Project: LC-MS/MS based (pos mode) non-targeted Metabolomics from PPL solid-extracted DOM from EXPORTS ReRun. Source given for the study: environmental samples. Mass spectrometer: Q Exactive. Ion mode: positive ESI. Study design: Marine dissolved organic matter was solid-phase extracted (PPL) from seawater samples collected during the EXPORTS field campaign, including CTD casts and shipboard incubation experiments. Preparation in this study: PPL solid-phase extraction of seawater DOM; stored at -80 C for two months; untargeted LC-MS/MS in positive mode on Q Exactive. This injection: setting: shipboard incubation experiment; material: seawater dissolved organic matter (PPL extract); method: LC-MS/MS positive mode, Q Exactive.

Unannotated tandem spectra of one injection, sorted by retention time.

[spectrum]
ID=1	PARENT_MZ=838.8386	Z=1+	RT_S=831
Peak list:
	59.087 30
	86.863 34
	90.977 513
	158.964 503
	171.224 31
	201.123 34
	226.928 61
	226.952 999
	294.940 78
	362.926 155
	430.909 36
	738.386 38

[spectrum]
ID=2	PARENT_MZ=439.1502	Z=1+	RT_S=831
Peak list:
	89.060 44
	99.115 31
	217.087 145
	217.114 176
	303.324 67
	329.668 35
	371.109 38
	371.163 999
	412.188 51

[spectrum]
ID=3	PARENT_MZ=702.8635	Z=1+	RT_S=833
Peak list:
	90.977 683
	129.988 37
	158.964 572
	217.042 153
	226.951 999
	294.939 35
	303.333 44
	362.926 59
	371.162 31

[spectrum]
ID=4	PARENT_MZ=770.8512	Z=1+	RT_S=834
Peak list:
	80.948 30
	90.977 608
	129.987 33
	158.964 619
	220.889 48
	226.952 999
	362.926 67
	371.161 39

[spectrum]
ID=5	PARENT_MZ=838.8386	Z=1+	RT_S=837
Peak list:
	90.977 599
	158.964 591
	226.951 999
	294.939 47
	362.926 151
	430.912 46

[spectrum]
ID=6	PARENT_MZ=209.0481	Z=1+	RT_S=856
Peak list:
	125.083 541
	135.971 111
	165.074 125
	167.055 148
	193.016 133
	194.997 159
	196.975 148
	203.939 198
	207.033 332
	209.048 999

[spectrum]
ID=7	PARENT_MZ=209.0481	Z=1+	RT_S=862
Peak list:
	57.070 93
	91.058 113
	111.067 117
	113.964 84
	117.959 190
	119.020 97
	125.082 311
	155.974 122
	192.981 141
	193.017 96
	194.996 177
	203.940 193
	207.033 171
	209.048 999

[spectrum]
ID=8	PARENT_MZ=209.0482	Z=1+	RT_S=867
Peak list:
	72.938 122
	73.047 146
	82.053 126
	117.959 146
	125.082 225
	155.975 130
	185.998 106
	191.002 110
	192.982 142
	193.017 151
	194.995 106
	203.939 348
	207.033 179
	209.048 999

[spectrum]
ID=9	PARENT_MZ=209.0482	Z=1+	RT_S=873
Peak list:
	72.938 200
	73.048 167
	82.053 155
	91.058 155
	117.960 437
	125.083 304
	131.904 158
	155.975 280
	167.055 152
	193.017 234
	194.996 200
	203.939 512
	207.033 368
	209.048 999

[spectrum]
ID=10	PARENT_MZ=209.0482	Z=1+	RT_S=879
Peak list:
	57.070 129
	67.935 148
	91.058 149
	117.959 240
	125.082 186
	135.969 180
	155.975 167
	185.928 191
	185.999 167
	193.016 168
	203.881 163
	203.938 484
	207.032 335
	209.047 999

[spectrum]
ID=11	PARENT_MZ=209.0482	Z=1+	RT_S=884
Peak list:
	54.010 124
	57.071 162
	67.936 172
	72.028 146
	103.121 128
	117.960 999
	135.970 231
	155.976 312
	185.927 196
	203.881 255
	203.939 626
	209.047 701

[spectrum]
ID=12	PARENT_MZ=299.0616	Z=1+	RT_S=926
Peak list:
	73.047 195
	91.058 182
	102.032 170
	148.042 160
	219.907 562
	268.997 324
	285.029 999
	299.061 990

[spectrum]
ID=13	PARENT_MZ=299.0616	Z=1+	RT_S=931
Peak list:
	91.058 186
	178.888 164
	191.862 155
	194.958 168
	223.117 325
	223.136 184
	268.995 440
	283.028 189
	285.029 901
	299.061 999

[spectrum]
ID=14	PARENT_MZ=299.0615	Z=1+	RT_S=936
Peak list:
	54.926 178
	85.998 183
	219.880 320
	219.907 512
	268.996 360
	285.030 999
	299.062 844

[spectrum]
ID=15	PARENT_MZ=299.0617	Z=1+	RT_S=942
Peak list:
	91.058 215
	219.900 683
	268.999 292
	283.029 194
	285.027 960
	299.062 999

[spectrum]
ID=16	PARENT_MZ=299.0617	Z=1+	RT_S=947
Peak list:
	73.047 222
	83.094 163
	91.058 242
	118.148 164
	165.136 151
	219.889 582
	269.000 261
	285.028 933
	290.231 151
	299.063 999

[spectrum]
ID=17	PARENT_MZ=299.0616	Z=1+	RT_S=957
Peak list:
	69.074 113
	73.048 245
	89.923 137
	268.996 379
	285.028 999
	299.062 853
